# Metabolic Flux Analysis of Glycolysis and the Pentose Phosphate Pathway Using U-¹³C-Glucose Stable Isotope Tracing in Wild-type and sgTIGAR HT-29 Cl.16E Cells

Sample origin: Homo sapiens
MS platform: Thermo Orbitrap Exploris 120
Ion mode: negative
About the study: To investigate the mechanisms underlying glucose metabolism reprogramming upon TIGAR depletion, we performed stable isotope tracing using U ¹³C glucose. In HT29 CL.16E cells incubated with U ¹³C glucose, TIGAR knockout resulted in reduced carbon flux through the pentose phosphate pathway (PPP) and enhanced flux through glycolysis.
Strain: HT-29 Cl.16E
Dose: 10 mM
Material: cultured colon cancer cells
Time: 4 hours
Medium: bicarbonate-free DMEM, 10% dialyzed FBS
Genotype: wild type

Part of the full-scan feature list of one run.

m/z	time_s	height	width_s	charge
236.8837	371	2.5e5	1	-
196.9316	371	2.4e5	1	-
195.9269	371	2.4e5	1	-
639.8728	371	2.1e5	2	-
218.9052	371	2.1e5	2	-
358.8408	371	2.0e5	2	-
118.9421	371	1.9e5	3	-
174.9374	371	1.2e6	2	-
134.8947	371	4.6e5	5	-
252.9148	371	2.5e5	2	-
599.1119	371	5.8e5	3	1
249.0382	371	4.2e5	2	-
200.9452	371	3.4e5	4	-
260.8733	371	2.5e5	3	-
243.0180	371	2.3e5	2	-
294.9934	372	1.1e6	3	1
594.0951	372	9.3e5	2	1
117.0104	372	7.1e5	1	-
297.0003	372	5.0e5	1	-
588.0751	372	4.5e5	3	1
593.0918	372	3.7e5	2	-
293.9971	372	3.1e5	3	-
146.0458	372	2.6e5	1	-
372.9707	372	2.4e5	1	-
78.9591	372	1.6e6	3	-
196.0365	372	1.1e6	1	-
112.0122	372	1.0e6	1	-
173.0092	372	7.6e5	1	-
197.0399	372	6.9e5	1	-
236.9880	372	5.9e5	1	-
87.0087	372	5.2e5	1	-
118.0141	372	4.8e5	2	-
115.0222	372	4.4e5	1	-
116.0256	372	3.8e5	1	-
129.0194	372	3.3e5	1	-
282.9482	372	1.9e5	2	-
175.0159	372	1.9e5	1	-
239.9980	372	1.8e5	1	-
134.0176	372	7.5e5	3	-
137.0277	372	6.5e5	3	-
238.9948	372	2.1e5	1	-
88.0404	373	2.1e5	4	-
141.0170	373	1.6e6	3	-
146.9660	373	5.2e5	2	-
241.0595	374	5.6e5	3	-
203.0230	374	4.1e5	3	-
259.0225	375	7.0e5	2	-
294.9934	375	3.0e5	1	-
236.0235	375	7.0e5	3	1
711.0226	375	4.4e5	5	-
195.0331	376	8.5e5	2	-
187.9957	376	7.5e5	2	-
716.0392	376	2.5e5	5	1
96.9601	376	1.3e6	2	-
803.4337	376	2.1e5	2	-
304.4705	376	2.0e5	3	-
115.0037	376	1.1e6	4	-
202.0263	376	9.5e5	5	1
266.9824	376	8.0e5	3	1
522.4913	376	5.6e5	3	2
541.4563	376	4.8e5	4	-
278.8717	376	4.4e5	4	1
781.9568	376	3.8e5	3	2
590.9889	376	3.5e5	4	-
264.9758	376	2.9e5	2	-
88.0404	376	2.9e5	4	-
1039.9699	376	2.6e5	4	-
603.9566	376	2.4e5	5	-
408.0115	376	2.2e5	4	-
809.4514	376	2.1e5	5	-
235.9736	376	2.0e5	6	-
510.0018	376	1.3e6	5	-
794.9521	376	7.6e5	4	2
783.9643	376	7.0e5	4	2
533.4753	376	5.4e5	3	1
591.9931	376	5.2e5	5	-
466.0021	376	5.1e5	4	1
338.9887	376	5.1e5	13	-
786.4728	376	5.1e5	4	2
797.4612	376	4.7e5	4	2
792.4441	376	3.6e5	4	2
545.9683	376	3.4e5	4	1
615.9806	376	3.2e5	6	1
508.0118	376	2.6e5	3	-
265.1479	376	2.5e5	4	-
396.9169	376	2.3e5	2	-
550.9415	376	2.1e5	8	-
807.4437	376	2.1e5	4	-
135.0442	376	2.0e5	2	-
674.9862	376	1.7e5	2	1
609.9609	377	1.3e6	7	1
528.4582	377	1.1e6	4	1
203.0866	377	9.5e5	3	-
565.9554	377	3.5e5	3	1
607.9243	377	3.1e5	2	1
346.0558	377	2.7e5	5	-
1034.9530	377	2.2e5	5	1
689.0544	377	2.1e5	7	-
550.9851	377	1.7e5	4	-
202.0788	377	1.4e6	4	1
264.4740	377	1.4e6	4	1
521.9901	377	7.3e5	4	1
784.9657	377	5.1e5	3	2
781.4559	377	4.6e5	3	1
197.0398	377	4.2e5	4	-
590.9791	377	3.5e5	4	-
267.4840	377	2.4e5	3	2
596.9994	377	2.0e5	2	-
669.9696	377	1.8e5	3	-
508.9984	377	8.6e5	5	-
168.0431	377	8.6e5	4	-
549.9398	377	8.5e5	7	-
538.9477	377	4.6e5	3	2
805.9426	377	3.6e5	5	2
471.0187	377	3.4e5	4	-
264.9800	377	2.2e5	5	-
803.4366	377	2.0e5	3	2
1040.9718	377	1.7e5	4	1
217.0030	377	1.3e6	8	-
614.9777	377	7.8e5	8	-
432.0424	377	5.0e5	6	1
194.0298	377	4.8e5	5	-
554.9565	377	4.4e5	7	-
265.4820	377	3.8e5	4	-
541.9580	377	3.3e5	4	2
562.9060	377	2.4e5	7	-
296.8823	377	2.4e5	5	-
808.9510	377	2.1e5	4	1
788.4768	377	2.0e5	3	1
576.9463	377	1.8e5	2	-
96.9601	378	9.3e5	2	-
534.9812	378	1.7e5	4	-
196.0365	378	7.8e5	11	-
113.0155	378	6.9e5	5	-
197.0398	378	5.3e5	2	-
625.9349	378	4.1e5	5	-
506.0126	378	1.8e5	3	-
552.4483	378	2.1e5	6	-
168.9894	378	3.8e5	16	-
630.9516	378	2.6e5	5	-
808.4506	378	2.4e5	5	1
135.0508	379	8.5e5	1	-
112.0122	379	7.7e5	9	-
87.0087	379	3.5e5	11	-
136.0243	379	5.9e5	2	-
129.0194	379	2.7e5	10	-
567.9229	379	1.7e5	5	-
532.9872	379	9.3e5	9	-
816.9358	379	1.9e5	8	-
543.9444	379	1.8e5	7	-
173.0092	380	5.2e5	10	-
196.8949	380	3.3e5	6	-
175.0159	380	1.9e5	11	-
229.0466	380	1.6e6	3	1
425.0807	380	9.8e5	4	1
247.0572	380	6.5e5	3	1
115.0222	380	3.8e5	10	-
116.0256	380	2.6e5	11	-
342.0798	380	2.6e5	2	1
195.0331	380	9.3e5	9	-
114.0188	380	3.2e5	7	-
113.0357	380	2.2e5	3	-
85.0295	380	2.0e5	11	-
254.9912	380	1.1e6	2	1
261.0113	380	5.7e5	2	-
132.0303	380	1.8e5	3	-
527.9703	381	1.6e6	10	1
386.0334	381	7.0e5	3	1
88.0404	381	2.1e5	4	-
533.9906	381	2.2e5	11	1
538.9547	381	1.8e5	2	2
294.9934	382	3.6e5	6	-
114.0188	382	2.9e5	4	-
549.9524	382	5.3e5	7	-
187.9957	382	3.2e5	4	-
631.9418	382	2.3e5	8	-
691.9646	382	2.2e5	8	1
303.0834	383	9.2e5	3	1
554.9692	383	2.5e5	7	1
317.0991	384	4.8e5	3	1
236.9880	384	3.6e5	8	-
88.9880	384	3.1e5	4	-
135.0210	384	1.1e6	14	-
354.0613	385	1.7e6	3	1
115.0037	385	1.1e6	7	-
136.0243	385	7.7e5	11	-
243.0623	385	1.9e5	5	-
112.0517	385	6.2e5	11	-
275.0885	385	4.1e5	3	1
195.9058	385	2.5e5	14	-
376.0432	385	2.4e5	2	-
652.1717	386	1.9e5	3	1
271.0572	386	5.7e5	4	1
402.0109	387	7.4e5	4	1
116.9286	387	6.9e5	14	-
615.1069	387	4.7e5	3	1
407.0277	387	2.1e5	4	1
88.0404	387	1.8e5	4	-
194.9058	387	1.6e6	15	-
610.0901	387	4.2e5	3	1
272.8832	387	2.3e5	12	-
96.9696	387	4.2e5	4	-
134.8947	388	3.4e5	12	-
141.0170	388	1.8e6	10	1
625.0370	390	2.4e5	4	1
769.0670	390	2.0e5	3	1
620.0202	390	8.6e5	3	1
747.0852	390	6.5e5	4	1
764.0503	390	6.1e5	4	1
752.1018	390	1.8e5	3	1
141.0170	390	1.7e6	2	-
193.0264	390	1.2e6	2	-
88.0404	390	1.8e5	2	-
141.0170	391	1.8e6	2	-
193.0264	391	1.3e6	1	-
282.9578	391	1.9e5	11	-
154.9474	391	1.8e5	14	-
146.9660	392	1.0e6	8	-
113.0155	392	3.9e5	4	-
143.9915	392	3.2e5	9	-
305.0231	392	1.8e5	9	-
141.0170	393	1.8e6	4	-
196.0365	393	8.7e5	2	1
115.0222	393	4.1e5	2	-
134.8947	393	3.2e5	5	-
612.1202	393	2.2e5	6	-
113.0155	393	1.7e6	1	-
135.0210	393	6.2e5	1	-
117.0104	393	2.3e5	21	-
114.0189	394	1.4e6	1	-
116.0255	394	5.1e5	1	-
610.1130	394	4.8e5	7	-
175.0159	394	7.1e5	1	-
130.9986	394	2.5e5	1	-
177.0225	394	3.8e5	1	-
78.9590	395	7.6e5	5	-
111.0200	395	5.2e5	2	-
73.0295	395	4.5e5	4	-
526.9252	395	4.0e5	3	-
531.9419	395	3.0e5	3	1
89.0154	395	2.4e5	2	-
173.0091	395	1.4e6	2	-
509.9600	395	9.7e5	3	1
117.0194	395	7.9e5	2	1
339.0469	395	3.8e5	3	1
296.0038	395	3.4e5	3	-
374.9775	395	2.0e5	2	-
341.0537	395	1.8e5	2	-
586.9339	395	1.8e5	3	-
294.9934	396	1.6e6	3	1
297.0002	396	1.5e6	2	1
504.9433	396	1.0e6	4	1
299.0069	396	5.7e5	3	-
337.0405	396	4.7e5	2	-
300.0103	396	3.2e5	3	-
293.9972	396	3.8e5	3	-
410.9139	396	3.2e5	6	-
511.9665	396	3.1e5	4	1
88.0404	396	2.2e5	15	-
591.9505	396	2.1e5	3	1
85.0295	396	6.8e5	8	-
132.0294	396	2.6e5	7	-
496.4543	396	2.3e5	4	-
677.0903	396	2.3e5	2	1
571.5368	396	1.9e5	3	-
656.1121	396	1.9e5	3	-
175.0159	396	1.8e6	6	-
87.0087	396	1.4e6	7	-
129.0194	396	8.0e5	8	-
88.0121	396	6.5e5	8	-
86.0328	396	5.3e5	5	-
571.9763	396	5.1e5	5	-
392.9033	396	5.1e5	5	-
117.0194	396	4.6e5	1	-
89.0154	396	3.5e5	1	-
133.0053	396	2.9e5	6	-
88.0395	396	2.3e5	3	-
564.9518	397	1.6e6	5	1
569.9686	397	1.6e6	5	1
201.0255	397	1.4e6	11	1
254.4701	397	8.0e5	5	-
177.0226	397	6.9e5	5	-
130.9986	397	6.0e5	7	-
130.0227	397	4.5e5	7	-
157.0143	397	4.1e5	3	-
131.0261	397	3.9e5	8	-
486.9748	397	3.6e5	5	-
90.0188	397	2.8e5	7	-
120.0316	397	2.3e5	195	-
133.0328	397	2.2e5	7	-
558.1364	397	1.8e5	2	-
504.9312	397	1.7e5	6	-
78.9590	397	1.4e6	6	-
116.0256	397	1.3e6	7	-
397.9201	397	7.6e5	5	-
554.1232	397	6.6e5	3	1
175.0248	397	5.5e5	3	-
178.0259	397	4.8e5	8	-
559.0403	397	4.2e5	4	1
134.0472	397	3.6e5	15	-
87.0362	397	2.3e5	7	-
865.6180	397	1.8e5	4	2
560.5462	397	5.4e5	4	2
562.5518	397	3.2e5	4	-
572.9786	397	2.7e5	5	-
641.0906	397	1.8e5	18	-
878.1135	397	1.8e5	2	-
251.9617	397	8.6e5	5	2
410.0184	397	6.6e5	5	1
415.9307	397	4.7e5	4	-
556.1298	397	3.7e5	3	-
255.4733	397	3.1e5	5	-
176.0192	397	3.0e5	7	-
89.0155	397	2.9e5	4	-
85.0043	397	2.6e5	11	-
509.9478	397	2.1e5	5	-
166.9838	397	1.9e5	5	-
115.0037	398	7.3e5	10	-
316.0596	398	5.2e5	4	2
256.0850	398	4.1e5	3	-
668.0645	398	3.2e5	6	-
298.0701	398	2.4e5	4	-
869.6318	398	2.1e5	3	2
152.7873	398	2.1e5	2	-
281.2486	398	1.9e5	2	-
209.1547	398	1.7e5	5	-
143.0462	398	1.1e6	4	-
297.0667	398	6.3e5	3	2
558.0376	398	6.2e5	4	2
276.1023	398	5.9e5	4	-
307.5717	398	5.0e5	3	-
309.0767	398	3.3e5	3	-
130.0421	398	3.2e5	2	-
559.5418	398	2.4e5	3	2
74.0248	398	2.4e5	3	-
326.0429	398	2.3e5	4	-
254.0782	398	1.6e6	3	-
296.0634	398	1.2e6	3	2
308.0833	398	1.1e6	4	1
308.0733	398	8.0e5	4	2
135.0210	398	7.9e5	7	-
201.0709	398	6.3e5	5	1
482.1021	398	4.8e5	3	-
317.0630	398	3.7e5	4	-
563.0529	398	3.0e5	3	2
197.0567	398	2.5e5	4	-
174.0125	398	2.4e5	7	-
342.0619	398	2.4e5	4	-
484.1087	398	2.3e5	3	-
257.0885	398	1.8e5	3	-
203.0866	399	1.4e6	5	-
637.1408	399	9.7e5	7	-
179.0462	399	3.7e5	4	-
288.0660	399	3.5e5	3	-
310.0900	399	3.3e5	3	-
619.1584	399	3.3e5	4	-
620.1616	399	2.3e5	2	-
318.0663	399	2.3e5	3	-
856.6391	399	2.1e5	3	-
353.0043	399	2.0e5	2	-
235.9736	399	2.0e5	5	-
670.0696	399	1.9e5	2	-
255.4690	399	1.9e5	4	-
606.9687	399	1.8e5	4	-
128.0353	399	1.3e6	4	1
306.5689	399	4.8e5	4	-
254.9715	399	2.9e5	5	-
277.1056	399	2.2e5	3	-
154.9474	399	2.1e5	4	-
286.0504	399	2.1e5	3	-
307.0701	399	1.7e6	3	-
281.0375	399	5.0e5	6	-
210.0884	399	2.7e5	4	-
651.1075	399	2.1e5	6	-
95.0251	399	3.1e5	4	-
255.0816	399	2.4e5	3	-
309.5836	399	1.9e5	4	-
298.5719	399	1.7e5	2	-
649.1012	400	4.4e5	6	-
639.1471	400	3.1e5	4	-
70.3478	400	2.2e5	3	-
669.0588	400	4.2e5	2	-
86.0328	400	3.6e5	3	-
334.0319	400	2.1e5	4	2
300.0103	400	1.8e5	3	-
333.0286	401	5.0e5	4	2
334.0263	401	2.7e5	2	-
361.9962	401	2.0e5	3	-
296.0038	401	1.8e5	3	-
667.0644	401	1.1e6	3	-
669.0715	401	4.4e5	3	1
638.1441	401	4.2e5	7	-
671.0815	401	2.7e5	3	-
175.0159	401	8.9e5	3	-
173.0092	402	1.1e6	3	-
657.1162	402	5.8e5	4	1
168.9894	402	4.2e5	22	-
141.0170	402	1.1e6	6	-
655.1087	402	1.1e6	4	1
677.0904	402	4.7e5	4	1
